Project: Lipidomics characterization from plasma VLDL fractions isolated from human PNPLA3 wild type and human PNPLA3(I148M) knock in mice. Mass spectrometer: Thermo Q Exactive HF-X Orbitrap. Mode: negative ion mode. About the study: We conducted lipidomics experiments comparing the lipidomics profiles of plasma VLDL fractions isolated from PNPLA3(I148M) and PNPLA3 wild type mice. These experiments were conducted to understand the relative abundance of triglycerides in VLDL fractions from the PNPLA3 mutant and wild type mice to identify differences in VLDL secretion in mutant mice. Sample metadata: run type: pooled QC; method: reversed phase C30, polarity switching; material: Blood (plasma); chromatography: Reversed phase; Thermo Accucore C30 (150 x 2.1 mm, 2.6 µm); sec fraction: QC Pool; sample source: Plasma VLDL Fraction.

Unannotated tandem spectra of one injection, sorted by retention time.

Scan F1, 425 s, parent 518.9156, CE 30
52.0258: 13; 75.9765: 14; 124.1295: 16; 212.8779: 14; 221.1397: 35; 221.1549: 100; 221.1680: 24; 221.1796: 20; 477.0782: 15

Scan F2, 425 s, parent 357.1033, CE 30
68.9945: 26; 112.9845: 100

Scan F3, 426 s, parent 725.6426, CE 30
74.0795: 93; 134.1398: 77; 157.0740: 83; 232.2784: 100; 338.8344: 90; 413.9278: 97; 518.1382: 97; 528.5138: 90; 532.1038: 86

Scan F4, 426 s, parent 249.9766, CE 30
103.9191: 1; 160.9900: 1; 249.9767: 100

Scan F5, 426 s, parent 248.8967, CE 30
248.9497: 1; 248.9734: 100; 249.0041: 1

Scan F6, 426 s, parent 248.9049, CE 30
248.9039: 1; 248.9429: 1; 248.9494: 1; 248.9735: 100; 248.9973: 1

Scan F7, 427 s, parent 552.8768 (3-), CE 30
131.0659: 15; 160.6293: 14; 220.9698: 30; 220.9849: 100; 221.8027: 14; 264.5284: 15; 269.6658: 17; 301.5234: 24; 911.9088: 15

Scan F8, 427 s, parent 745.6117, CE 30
102.1057: 88; 103.0498: 99; 130.0871: 71; 137.0474: 74; 182.0840: 82; 243.1077: 100; 538.6802: 86; 699.6060: 89

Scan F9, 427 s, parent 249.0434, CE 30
248.9495: 1; 248.9734: 100; 249.0042: 1; 249.0455: 1

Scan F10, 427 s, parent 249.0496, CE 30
248.9734: 100; 249.0042: 1; 249.0455: 1

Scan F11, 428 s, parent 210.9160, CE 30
112.9846: 7; 116.9287: 100; 210.9162: 71

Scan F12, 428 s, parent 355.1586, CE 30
66.9120: 4; 99.9246: 36; 100.9324: 16; 115.9198: 18; 116.9274: 100; 117.9351: 6; 217.1088: 4; 277.0308: 4; 311.1686: 7; 343.1562: 6; 355.1588: 74

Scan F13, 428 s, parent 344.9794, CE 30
60.1357: 9; 63.2684: 10; 93.4802: 10; 112.9845: 11; 148.8041: 10; 151.6121: 9; 177.2685: 8; 181.5364: 9; 195.1092: 10; 219.4425: 10; 224.4976: 31; 255.4294: 10; 280.9834: 100

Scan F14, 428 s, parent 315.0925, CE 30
65.8980: 5; 68.9945: 24; 112.9845: 100; 219.7919: 4

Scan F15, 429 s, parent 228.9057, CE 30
68.9945: 26; 102.9281: 4; 112.9845: 100; 196.9156: 76; 228.9057: 42

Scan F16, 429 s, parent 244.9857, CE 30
118.9231: 41; 180.9888: 100

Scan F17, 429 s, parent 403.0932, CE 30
58.0815: 5; 66.0784: 5; 71.0074: 6; 100.9325: 58; 112.9842: 6; 115.9197: 100; 158.9747: 71; 165.1368: 7

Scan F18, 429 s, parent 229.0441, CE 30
68.9945: 28; 102.9281: 5; 112.9846: 100; 196.9156: 72

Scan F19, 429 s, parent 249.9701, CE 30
103.9191: 100

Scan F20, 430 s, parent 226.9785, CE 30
68.9945: 22; 112.9845: 100; 194.9211: 21

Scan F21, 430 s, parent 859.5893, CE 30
78.9386: 6; 93.9155: 7; 100.9325: 68; 114.9572: 7; 115.9197: 100; 158.9747: 55; 252.0420: 7; 730.1057: 9; 790.5778: 6

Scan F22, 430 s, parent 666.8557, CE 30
55.9006: 16; 65.9948: 15; 81.8910: 16; 100.9324: 87; 112.9843: 24; 115.9195: 100; 158.9750: 67; 169.8208: 17; 522.5809: 18

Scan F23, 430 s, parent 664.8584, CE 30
50.9801: 18; 63.9848: 20; 88.0535: 23; 100.9325: 65; 115.9195: 100; 148.0771: 23; 158.9747: 74; 168.0771: 22; 196.8472: 18; 238.9222: 26; 313.3137: 22; 372.6727: 25; 378.3954: 21

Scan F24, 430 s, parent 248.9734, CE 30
248.8983: 1; 248.9432: 1; 248.9734: 100; 249.0043: 1

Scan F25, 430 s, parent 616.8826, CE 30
61.9341: 23; 68.9946: 32; 69.8776: 27; 100.9323: 51; 102.1127: 25; 112.9845: 56; 115.9198: 100; 144.0895: 21; 158.9750: 67; 167.8013: 23; 169.7949: 21; 220.7529: 43; 249.2731: 20; 306.1303: 20; 441.2839: 28; 513.1549: 23; 535.1555: 24; 573.1553: 25; 583.6178: 32

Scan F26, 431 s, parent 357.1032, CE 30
68.9945: 25; 112.9845: 100; 221.2491: 6

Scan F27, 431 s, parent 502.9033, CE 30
60.9122: 16; 72.9059: 16; 107.9845: 21; 109.1113: 18; 221.2315: 35; 221.2470: 100; 477.4909: 22

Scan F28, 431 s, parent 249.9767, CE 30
103.9191: 1; 249.9768: 100

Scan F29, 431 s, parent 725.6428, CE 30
62.0012: 18; 128.0903: 18; 155.9118: 19; 189.0731: 20; 221.1656: 100; 221.1794: 45; 221.7796: 19; 372.9498: 21; 465.4397: 24; 486.0938: 20; 500.8562: 19; 610.9714: 21; 691.5491: 19

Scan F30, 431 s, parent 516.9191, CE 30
112.9842: 18; 171.1365: 19; 221.1439: 31; 221.1563: 100; 221.1718: 56; 288.9306: 24; 290.9536: 19

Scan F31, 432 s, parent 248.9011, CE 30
248.9434: 1; 248.9735: 100; 249.0044: 1

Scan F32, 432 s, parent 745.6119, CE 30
57.0050: 74; 80.9309: 71; 116.0553: 86; 154.1782: 80; 196.1683: 81; 481.9824: 92; 603.1349: 98; 699.6045: 100

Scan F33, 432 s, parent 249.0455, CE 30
248.9430: 1; 248.9735: 100; 249.0041: 1; 249.0488: 1

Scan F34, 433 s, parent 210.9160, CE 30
112.9844: 8; 116.9286: 100; 210.9160: 63

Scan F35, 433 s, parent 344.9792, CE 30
66.9244: 7; 74.9935: 11; 90.1083: 8; 99.0304: 9; 112.9848: 16; 279.1514: 10; 280.9833: 100

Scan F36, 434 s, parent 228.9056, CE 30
68.9945: 26; 102.9280: 4; 112.9845: 100; 196.9155: 77; 228.9057: 44

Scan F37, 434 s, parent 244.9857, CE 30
118.9232: 49; 180.9889: 100

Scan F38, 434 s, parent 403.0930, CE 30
72.0695: 5; 99.9697: 5; 100.9325: 67; 115.9196: 100; 141.8284: 7; 158.9747: 58; 222.0115: 26; 222.0261: 8; 290.6932: 7; 324.3411: 6; 339.6899: 5; 386.9948: 6

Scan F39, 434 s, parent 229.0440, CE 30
68.9945: 27; 102.9280: 4; 112.9845: 100; 196.9155: 65

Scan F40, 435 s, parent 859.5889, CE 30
95.9320: 6; 100.9325: 72; 115.9196: 100; 158.9749: 54; 166.0141: 6; 169.0747: 6; 173.1942: 6; 196.1241: 6; 272.8254: 6; 338.4082: 7; 445.9737: 9; 546.9578: 7; 775.8385: 6

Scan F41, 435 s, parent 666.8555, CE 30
68.9944: 14; 87.9140: 12; 100.9324: 50; 115.9197: 100; 158.9745: 43; 359.7189: 15; 655.2070: 14

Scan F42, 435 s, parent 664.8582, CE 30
56.9804: 19; 98.0162: 20; 100.9325: 90; 115.9197: 100; 158.9745: 46; 177.9683: 23; 193.9526: 20; 290.0679: 22

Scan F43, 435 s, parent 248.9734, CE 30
248.9426: 1; 248.9735: 100; 248.9971: 1; 249.0445: 1

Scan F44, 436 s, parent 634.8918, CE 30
68.9945: 14; 90.0911: 11; 100.9325: 28; 112.9844: 12; 115.9197: 31; 142.0709: 11; 158.1212: 10; 158.9742: 12; 166.1257: 10; 220.9151: 100; 259.3130: 13

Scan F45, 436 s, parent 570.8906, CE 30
51.0157: 10; 68.8926: 11; 68.9493: 12; 68.9590: 12; 68.9946: 20; 88.0495: 12; 88.0829: 11; 112.9846: 67; 112.9915: 13; 167.0562: 14; 171.0331: 11; 178.1690: 11; 186.8980: 11; 220.8515: 15; 220.8645: 100; 294.0304: 13; 331.2173: 13; 349.3880: 12; 398.6708: 12

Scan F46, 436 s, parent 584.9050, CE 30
53.9998: 13; 54.0763: 12; 68.9944: 36; 85.9021: 15; 100.9326: 30; 105.1281: 17; 112.9844: 77; 115.9196: 44; 134.0398: 16; 136.1373: 16; 138.9261: 15; 220.8227: 20; 220.8472: 100; 220.8622: 34; 334.1533: 15; 341.8410: 15; 390.3560: 18; 421.4332: 15

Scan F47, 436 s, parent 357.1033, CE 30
68.9945: 27; 112.9845: 100; 221.2474: 6

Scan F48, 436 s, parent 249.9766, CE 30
103.9190: 1; 249.9768: 100

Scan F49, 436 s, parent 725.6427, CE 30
61.9782: 56; 63.9515: 100; 142.0348: 71; 182.0744: 75; 191.8058: 68; 217.1701: 68; 223.9538: 66; 303.8994: 75; 304.0981: 71; 325.8734: 68

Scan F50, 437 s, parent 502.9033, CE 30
66.0371: 88; 75.0553: 99; 209.9297: 100; 217.0005: 99; 335.1950: 91

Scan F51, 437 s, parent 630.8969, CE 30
100.9326: 79; 115.9198: 100; 146.0175: 24; 158.9749: 59; 280.1050: 26; 382.7572: 29; 413.0987: 35

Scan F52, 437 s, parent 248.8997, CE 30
248.9032: 1; 248.9438: 1; 248.9497: 1; 248.9735: 100; 249.0045: 1

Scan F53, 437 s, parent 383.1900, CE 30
66.9173: 8; 68.9040: 9; 94.9353: 8; 99.9247: 37; 100.9325: 14; 102.1116: 10; 112.9845: 26; 115.9196: 20; 116.9275: 100; 136.0097: 9; 148.8508: 9; 162.1016: 10; 204.1485: 9; 210.0908: 10; 216.2220: 9; 311.3163: 8; 383.1898: 73

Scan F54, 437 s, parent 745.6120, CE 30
57.0762: 64; 250.2643: 61; 266.2089: 63; 340.8157: 61; 426.9658: 61; 699.6028: 100

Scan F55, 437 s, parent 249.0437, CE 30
248.9431: 1; 248.9494: 1; 248.9735: 100; 248.9972: 1; 249.0043: 1; 249.0458: 1

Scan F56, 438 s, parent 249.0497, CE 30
248.9497: 1; 248.9735: 100; 249.0043: 1

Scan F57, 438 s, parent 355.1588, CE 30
99.9245: 27; 100.9324: 12; 112.9845: 9; 115.9195: 20; 116.9275: 100; 117.9967: 5; 171.0150: 4; 280.0101: 5; 355.1587: 73

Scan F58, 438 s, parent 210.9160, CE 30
112.9845: 7; 116.9287: 100; 210.9162: 66

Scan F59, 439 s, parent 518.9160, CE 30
52.9407: 19; 65.9124: 21; 84.0610: 18; 221.1465: 100; 221.1623: 43; 221.9179: 19; 342.0984: 21; 368.0609: 18

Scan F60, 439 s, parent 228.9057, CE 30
68.9945: 26; 112.9845: 100; 196.9156: 63; 228.9057: 37
